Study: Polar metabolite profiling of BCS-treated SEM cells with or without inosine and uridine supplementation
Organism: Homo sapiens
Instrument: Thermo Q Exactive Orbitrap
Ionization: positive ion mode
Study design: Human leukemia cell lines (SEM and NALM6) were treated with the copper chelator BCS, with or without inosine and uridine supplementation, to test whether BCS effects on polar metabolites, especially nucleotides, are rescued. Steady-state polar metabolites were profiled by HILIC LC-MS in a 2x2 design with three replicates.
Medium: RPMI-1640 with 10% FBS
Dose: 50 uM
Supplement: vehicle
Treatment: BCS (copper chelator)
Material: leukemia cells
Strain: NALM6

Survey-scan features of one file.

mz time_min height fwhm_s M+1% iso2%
572.334 2.07 7.6e5 24 - -
435.315 2.07 7.2e5 25 - -
730.458 2.07 6.8e5 19 - -
509.814 2.07 5.3e5 17 - -
780.588 2.09 8.7e5 26 - -
720.586 2.09 8.2e5 31 - -
848.511 2.09 8.2e5 25 86 -
368.263 2.09 4.9e5 26 - -
227.200 2.09 4.6e5 10 - -
74.711 2.09 4.4e5 17 - -
531.325 2.11 8.8e5 22 - -
343.187 2.11 7.6e5 24 - -
490.831 2.11 7.6e5 24 - -
426.013 2.11 4.9e5 11 - -
498.979 2.13 8.9e5 25 - -
422.262 2.13 7.6e5 21 - -
522.355 2.13 6.9e5 18 - -
764.600 2.13 6.1e5 22 - -
254.211 2.15 8.1e5 15 - -
956.561 2.15 6.6e5 23 - -
913.539 2.15 6.2e5 19 - -
272.222 2.15 6.2e5 19 - -
367.268 2.15 4.7e5 21 - -
72.265 2.15 4.4e5 16 - -
77.157 2.15 3.8e5 16 - -
315.122 2.17 7.7e5 20 - -
541.333 2.17 6.8e5 25 - -
828.515 2.17 6.1e5 21 - -
761.963 2.17 5.6e5 18 - -
800.613 2.17 5.2e5 28 - -
333.206 2.17 4.7e5 17 - -
412.745 2.19 5.9e5 13 - -
460.203 2.19 4.9e5 84 - -
277.200 2.19 4.8e5 25 - -
91.054 2.19 4.6e5 31 - -
225.196 2.21 9.0e5 22 - -
572.021 2.21 8.8e5 28 - -
390.732 2.21 8.0e5 20 - -
445.288 2.21 7.8e5 18 - -
227.164 2.21 6.3e5 16 - -
357.737 2.21 5.9e5 9 - -
163.148 2.21 5.8e5 20 - -
326.253 2.21 5.6e5 15 - -
332.149 2.21 5.0e5 20 - -
519.320 2.22 6.8e5 13 - -
209.154 2.22 5.8e5 20 - -
348.722 2.22 5.4e5 17 - -
294.227 2.22 5.4e5 9 - -
309.126 2.24 5.6e5 16 - -
181.159 2.24 5.0e5 22 - -
76.933 2.24 4.7e5 15 - -
192.138 2.24 4.5e5 16 - -
331.002 2.24 4.5e5 17 - -
815.696 2.24 4.2e5 25 - -
85.076 2.26 8.4e5 11 - -
184.170 2.26 6.9e5 22 - -
72.041 2.26 5.7e5 14 - -
288.253 2.26 3.7e5 9 - -
805.490 2.28 8.8e5 23 - -
346.706 2.28 8.3e5 22 - -
739.951 2.28 7.9e5 23 - -
370.279 2.28 6.7e5 17 - -
166.159 2.28 5.6e5 13 - -
243.099 2.30 8.2e5 7 - -
423.275 2.30 8.0e5 21 - -
446.260 2.30 5.5e5 10 - -
239.128 2.30 5.5e5 17 - -
354.336 2.30 5.5e5 43 - -
175.148 2.30 5.4e5 24 - -
453.042 2.30 4.9e5 11 - -
135.117 2.30 3.9e5 15 - -
380.167 2.30 3.8e5 240 - -
194.154 2.30 3.6e5 13 - -
211.169 2.32 8.3e5 23 - -
402.233 2.32 7.6e5 6 - -
193.159 2.32 7.4e5 23 - -
170.154 2.32 6.8e5 8 - -
163.133 2.32 6.4e5 18 - -
201.160 2.32 6.0e5 17 - -
484.303 2.32 5.7e5 11 - -
400.243 2.32 5.6e5 11 - -
219.057 2.32 5.6e5 17 - -
118.065 2.32 5.5e5 22 - -
281.195 2.32 5.5e5 13 - -
115.075 2.32 5.0e5 38 - -
211.133 2.32 4.6e5 12 - -
622.406 2.32 4.5e5 13 - -
225.148 2.32 4.3e5 18 - -
365.300 2.32 3.9e5 16 - -
101.060 2.32 3.6e5 9 - -
327.201 2.34 9.0e5 6 - -
411.222 2.34 7.3e5 7 - -
255.185 2.34 5.9e5 20 - -
200.165 2.34 5.3e5 25 - -
452.277 2.34 5.1e5 15 - -
190.050 2.34 4.0e5 43 - -
367.196 2.36 6.6e5 8 - -
183.102 2.36 6.6e5 13 - -
202.180 2.36 3.7e5 21 - -
202.144 2.40 4.3e5 18 - -
323.170 2.40 3.4e5 13 - -
820.619 2.40 2.5e5 40 - -
195.076 2.42 7.2e5 16 - -
357.087 2.42 5.2e5 9 - -
358.367 2.44 8.7e5 47 - -
211.096 2.44 5.8e5 22 - -
156.138 2.44 4.7e5 20 - -
224.164 2.44 4.1e5 14 - -
310.248 2.44 3.4e5 8 - -
192.059 2.44 2.9e5 7 - -
172.133 2.45 5.6e5 39 - -
429.252 2.45 3.0e5 7 - -
217.107 2.45 2.4e5 6 - -
194.081 2.47 4.9e5 16 - -
287.232 2.47 4.6e5 20 - -
169.086 2.47 4.4e5 28 - -
299.033 2.47 3.4e5 13 - -
603.393 2.47 3.1e5 10 - -
297.154 2.47 2.8e5 16 - -
648.628 2.47 2.5e5 39 - -
674.285 2.47 2.3e5 7 - -
818.604 2.47 2.2e5 17 - -
90.177 2.47 2.1e5 32 - -
196.097 2.49 7.2e5 16 - -
314.180 2.49 6.5e5 18 - -
285.094 2.49 4.8e5 89 - -
180.102 2.49 4.1e5 18 - -
186.113 2.49 3.1e5 21 - -
776.554 2.49 2.8e5 14 - -
219.113 2.49 2.6e5 8 - -
764.601 2.49 2.4e5 13 - -
247.088 2.49 2.2e5 13 - -
814.556 2.51 3.0e5 14 - -
187.096 2.51 2.8e5 16 - -
854.570 2.51 2.4e5 13 - -
212.149 2.53 6.3e5 21 - -
151.087 2.53 5.0e5 20 - -
330.336 2.53 4.4e5 33 - -
191.091 2.53 2.6e5 6 - -
738.540 2.53 2.3e5 5 - -
435.315 2.53 2.1e5 8 - -
177.112 2.55 6.3e5 21 - -
239.139 2.55 4.8e5 50 - -
918.598 2.55 3.0e5 9 - -
873.556 2.55 2.7e5 17 - -
276.144 2.55 2.2e5 7 - -
366.075 2.57 3.8e5 12 - -
166.086 2.57 2.5e5 24 - -
749.528 2.57 2.3e5 15 - -
587.387 2.57 2.3e5 6 - -
760.654 2.57 2.2e5 7 - -
133.086 2.59 8.7e5 23 - -
417.020 2.59 8.2e5 17 - -
445.035 2.59 4.3e5 8 - -
135.102 2.59 3.7e5 24 - -
609.400 2.59 3.5e5 14 - -
791.623 2.59 2.1e5 9 - -
253.128 2.61 7.9e5 21 - -
124.112 2.61 5.8e5 21 - -
270.154 2.61 4.9e5 24 - -
403.305 2.61 4.0e5 66 - -
447.995 2.61 3.6e5 17 - -
548.504 2.61 3.4e5 41 - -
331.002 2.61 3.0e5 9 - -
871.998 2.61 2.5e5 5 - -
742.573 2.61 2.4e5 29 - -
727.463 2.61 2.0e5 9 - -
153.091 2.63 5.0e5 28 - -
444.379 2.63 5.0e5 47 - -
125.096 2.63 3.8e5 21 - -
135.080 2.63 3.8e5 21 - -
190.098 2.63 3.7e5 14 - -
282.279 2.63 3.0e5 27 - -
102.091 2.63 2.6e5 30 - -
815.633 2.63 2.5e5 36 - -
192.069 2.63 2.2e5 13 - -
352.160 2.63 2.2e5 7 - -
270.103 2.65 4.5e5 51 - -
343.187 2.65 2.8e5 15 - -
171.102 2.65 2.2e5 14 - -
543.005 2.65 2.1e5 12 - -
172.097 2.67 2.5e5 18 - -
181.026 2.69 4.1e5 12 - -
152.107 2.69 3.0e5 17 - -
346.706 2.69 3.0e5 9 - -
104.070 2.69 3.0e5 44 - -
277.200 2.69 2.6e5 18 - -
227.066 2.69 2.1e5 7 - -
256.227 2.69 1.7e5 15 - -
541.333 2.70 3.3e5 6 - -
513.654 2.70 3.0e5 12 - -
87.399 2.72 5.1e5 6 - -
138.091 2.72 4.6e5 15 - -
136.112 2.72 4.0e5 38 - -
474.291 2.72 4.0e5 8 - -
300.289 2.72 3.2e5 23 - -
465.787 2.72 2.6e5 9 - -
101.071 2.72 2.6e5 9 - -
468.959 2.72 2.5e5 16 - -
326.253 2.72 2.1e5 7 - -
255.185 2.72 1.9e5 6 - -
89.060 2.74 6.1e5 31 - -
103.087 2.74 5.3e5 14 - -
528.329 2.74 3.5e5 13 - -
144.065 2.74 2.8e5 25 - -
357.087 2.74 2.8e5 13 - -
390.732 2.74 2.4e5 8 - -
192.138 2.74 2.1e5 10 - -
328.109 2.74 1.9e5 8 - -
136.022 2.74 1.9e5 12 - -
130.086 2.76 7.3e5 16 - -
393.158 2.76 2.5e5 7 - -
204.123 2.76 2.4e5 25 - -
100.076 2.78 2.0e5 14 - -
412.389 2.78 1.9e5 8 - -
760.509 2.78 1.9e5 14 - -
115.075 2.78 1.7e5 9 - -
355.063 2.80 7.5e5 24 28 -
110.024 2.80 3.3e5 16 - -
163.133 2.80 2.6e5 13 - -
190.108 2.80 2.6e5 22 - -
283.078 2.80 2.1e5 44 - -
296.098 2.80 2.0e5 7 - -
681.482 2.80 1.9e5 43 - -
368.316 2.80 1.7e5 9 - -
169.097 2.80 1.7e5 12 - -
208.154 2.82 5.9e5 20 - -
206.066 2.82 5.2e5 13 - -
203.175 2.82 4.5e5 21 - -
180.102 2.82 2.0e5 9 - -
164.143 2.82 1.8e5 9 - -
473.279 2.84 3.0e5 16 - -
213.168 2.84 2.7e5 14 - -
147.092 2.84 2.5e5 33 - -
312.114 2.84 2.5e5 31 - -
299.100 2.84 2.4e5 12 - -
123.092 2.84 2.2e5 10 - -
348.064 2.84 1.9e5 9 - -
201.160 2.84 1.9e5 8 - -
818.604 2.84 1.8e5 8 - -
246.170 2.86 8.2e5 21 - -
84.620 2.86 5.9e5 24 - -
87.399 2.86 5.3e5 26 - -
126.055 2.86 2.4e5 17 - -
128.070 2.86 2.4e5 43 - -
243.098 2.86 2.3e5 16 - -
785.650 2.86 2.0e5 6 - -
256.092 2.88 7.5e5 14 - -
214.144 2.88 2.0e5 14 - -
791.624 2.88 1.9e5 13 - -
781.591 2.88 1.6e5 25 - -
171.113 2.90 8.0e5 71 - -
294.054 2.90 5.8e5 22 - -
395.399 2.90 3.3e5 25 - -
301.205 2.90 2.7e5 12 - -
839.632 2.90 2.4e5 45 - -
384.222 2.90 2.2e5 10 - -
209.102 2.92 6.5e5 23 - -
128.107 2.92 3.5e5 39 - -
124.039 2.92 2.6e5 15 - -
502.041 2.93 7.7e5 6 - -
479.945 2.93 7.6e5 33 - -
422.977 2.93 2.4e5 22 - -
749.584 2.93 2.0e5 14 - -
749.528 2.93 1.6e5 12 - -
461.358 2.95 7.2e5 51 29 -
174.112 2.95 3.4e5 37 - -
325.102 2.95 3.2e5 15 - -
722.509 2.95 3.1e5 43 - -
167.093 2.95 3.1e5 7 - -
244.154 2.95 2.6e5 18 - -
139.075 2.95 2.4e5 28 - -
721.556 2.95 2.4e5 38 - -
279.058 2.95 2.2e5 9 - -
422.337 2.95 2.1e5 47 - -
482.905 2.97 4.8e5 12 - -
156.102 2.97 4.5e5 22 - -
234.133 2.97 3.3e5 25 - -
721.505 2.97 3.0e5 41 - -
449.980 2.97 2.6e5 10 - -
213.098 2.97 1.9e5 62 - -
232.118 2.97 1.7e5 16 - -
227.102 2.97 1.7e5 6 - -
192.123 2.97 1.6e5 20 - -
186.112 2.97 1.5e5 8 - -
478.953 2.99 6.9e5 37 - -
188.092 2.99 3.0e5 16 - -
425.287 2.99 2.1e5 59 - -
214.071 2.99 1.7e5 14 - -
148.097 2.99 1.7e5 7 - -
846.903 3.01 6.9e5 13 42 -
313.102 3.01 4.5e5 15 - -
261.130 3.01 3.3e5 14 - -
446.233 3.01 3.3e5 16 - -
628.537 3.01 1.7e5 17 - -
102.055 3.03 9.2e5 13 - -
777.506 3.03 1.6e5 14 - -
139.050 3.05 3.6e5 26 - -
482.404 3.05 2.4e5 44 - -
523.956 3.05 1.8e5 8 - -
240.069 3.07 8.1e5 15 - -
213.087 3.07 5.3e5 43 - -
446.222 3.07 3.1e5 13 - -
445.720 3.07 2.8e5 20 - -
151.087 3.07 2.4e5 34 - -
449.968 3.09 7.8e5 44 - -
428.951 3.09 3.5e5 30 - -
487.005 3.09 3.3e5 16 - -
121.040 3.09 3.2e5 23 - -
394.352 3.09 2.4e5 56 - -
147.076 3.09 1.7e5 11 - -
540.833 3.09 1.5e5 7 - -
350.326 3.09 1.4e5 9 - -
240.086 3.11 1.9e5 11 - -
708.488 3.11 1.7e5 8 - -
371.315 3.11 1.5e5 10 - -
799.520 3.11 1.5e5 6 - -
446.010 3.13 8.2e5 45 - -
446.004 3.13 5.1e5 17 - -
190.107 3.13 1.8e5 41 - -
258.074 3.13 1.4e5 9 - -
420.319 3.13 1.2e5 26 - -
202.180 3.15 4.7e5 22 - -
137.071 3.15 3.8e5 21 - -
202.107 3.15 3.7e5 49 - -
445.936 3.15 3.5e5 41 - -
446.028 3.15 1.9e5 15 - -
812.542 3.15 1.9e5 8 - -
377.145 3.15 1.6e5 10 - -
742.573 3.15 1.6e5 9 - -
808.520 3.15 1.5e5 18 - -
873.555 3.15 1.4e5 11 - -
782.603 3.15 1.3e5 9 - -
328.138 3.15 1.2e5 9 - -
309.126 3.16 4.1e5 53 - -
445.728 3.16 3.3e5 39 - -
139.087 3.16 2.7e5 17 - -
111.493 3.16 2.4e5 47 - -
778.008 3.16 1.5e5 11 - -
447.941 3.16 1.4e5 10 - -
445.952 3.18 9.2e5 40 - -
133.076 3.18 1.5e5 18 - -
302.050 3.18 1.4e5 8 - -
257.063 3.18 1.3e5 13 - -
377.165 3.20 3.1e5 47 - -
840.568 3.20 1.3e5 7 - -
377.262 3.22 1.5e5 8 - -
446.037 3.22 1.3e5 8 - -
337.031 3.22 1.3e5 8 - -
90.177 3.22 9.9e4 7 - -
168.085 3.24 1.8e5 22 - -
72.050 3.24 1.7e5 51 - -
277.200 3.24 1.7e5 10 - -
306.263 3.24 1.5e5 11 - -
214.071 3.24 1.4e5 13 - -
841.948 3.26 9.2e5 41 32 -
198.087 3.26 4.5e5 46 - -
874.569 3.26 2.0e5 25 - -
838.008 3.26 1.9e5 11 - -
496.340 3.26 1.7e5 14 - -
119.090 3.26 1.6e5 14 - -
225.196 3.26 1.6e5 24 - -
102.091 3.26 1.6e5 16 - -
804.987 3.26 1.4e5 11 - -
400.304 3.26 1.3e5 8 - -
294.115 3.26 1.3e5 10 - -
631.915 3.26 1.2e5 8 - -
446.227 3.28 3.3e5 22 - -
449.981 3.28 2.8e5 40 - -
87.399 3.28 2.7e5 9 - -
214.090 3.28 2.0e5 48 - -
689.557 3.28 1.8e5 8 - -
118.065 3.28 1.8e5 8 - -
412.936 3.30 2.8e5 46 - -
259.081 3.30 2.8e5 36 - -
146.118 3.30 2.1e5 16 - -
739.450 3.30 2.0e5 8 - -
445.927 3.30 1.7e5 22 - -
702.538 3.30 1.5e5 57 - -
208.154 3.30 1.5e5 14 - -
123.080 3.30 1.5e5 26 - -
197.129 3.30 1.4e5 13 - -
201.087 3.30 1.2e5 13 - -
152.071 3.32 5.8e5 16 - -
606.871 3.32 5.4e5 13 - -
253.191 3.32 4.8e5 20 - -
125.090 3.32 2.6e5 17 - -
585.360 3.32 2.0e5 15 - -
229.064 3.32 1.6e5 13 - -
274.274 3.32 1.1e5 11 - -
540.832 3.34 2.4e5 14 - -
781.460 3.34 1.9e5 22 - -
826.498 3.34 1.8e5 14 - -
421.760 3.34 1.5e5 20 - -
483.634 3.34 1.4e5 7 - -
215.066 3.34 1.4e5 17 - -
251.046 3.34 1.2e5 14 - -
607.373 3.36 2.0e5 10 - -
465.286 3.36 1.7e5 28 - -
310.111 3.36 1.6e5 48 - -
